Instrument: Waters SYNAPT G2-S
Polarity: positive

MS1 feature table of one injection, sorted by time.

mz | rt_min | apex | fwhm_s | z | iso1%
469.175 | 3.43 | 1.7e3 | 20 | - | -
271.200 | 3.43 | 1.5e3 | 20 | - | -
107.049 | 3.43 | 1.3e3 | 20 | - | -
125.095 | 3.43 | 1.0e3 | 40 | - | -
288.124 | 3.43 | 9.4e2 | 35 | - | -
429.209 | 3.43 | 6.8e2 | 28 | - | -
227.069 | 3.43 | 6.7e2 | 32 | - | -
447.192 | 3.51 | 2.0e3 | 28 | - | -
464.234 | 3.51 | 5.9e2 | 20 | - | -
152.984 | 3.51 | 4.7e2 | 104 | - | -
369.111 | 3.51 | 3.7e2 | 28 | - | -
130.049 | 3.57 | 2.2e3 | 25 | - | -
245.090 | 3.57 | 2.0e3 | 23 | - | -
336.177 | 3.57 | 1.3e3 | 28 | - | -
163.111 | 3.57 | 1.2e3 | 23 | - | -
355.169 | 3.57 | 1.2e3 | 36 | - | -
271.149 | 3.57 | 1.2e3 | 40 | - | -
401.106 | 3.57 | 7.9e2 | 23 | - | -
321.164 | 3.57 | 3.1e2 | 40 | - | -
359.128 | 3.63 | 2.2e3 | 23 | - | -
330.133 | 3.63 | 2.1e3 | 20 | - | -
255.118 | 3.63 | 1.7e3 | 15 | - | -
261.107 | 3.63 | 7.7e2 | 23 | - | -
215.015 | 3.63 | 3.8e2 | 32 | - | -
149.132 | 3.63 | 3.7e2 | 23 | - | -
229.085 | 3.63 | 3.7e2 | 32 | - | -
174.126 | 3.63 | 2.4e2 | 32 | - | -
307.113 | 3.71 | 1.8e3 | 20 | - | -
365.117 | 3.71 | 1.7e3 | 28 | - | -
497.122 | 3.71 | 1.6e3 | 23 | - | -
165.053 | 3.71 | 1.6e3 | 28 | - | -
166.084 | 3.71 | 1.3e3 | 53 | - | -
203.105 | 3.71 | 1.1e3 | 28 | - | -
499.115 | 3.71 | 1.0e3 | 20 | - | -
165.126 | 3.71 | 8.5e2 | 25 | - | -
109.101 | 3.71 | 7.0e2 | 36 | - | -
223.131 | 3.71 | 5.8e2 | 36 | - | -
307.150 | 3.71 | 5.5e2 | 21 | - | -
281.135 | 3.71 | 4.1e2 | 25 | - | -
167.105 | 3.77 | 2.0e3 | 25 | - | -
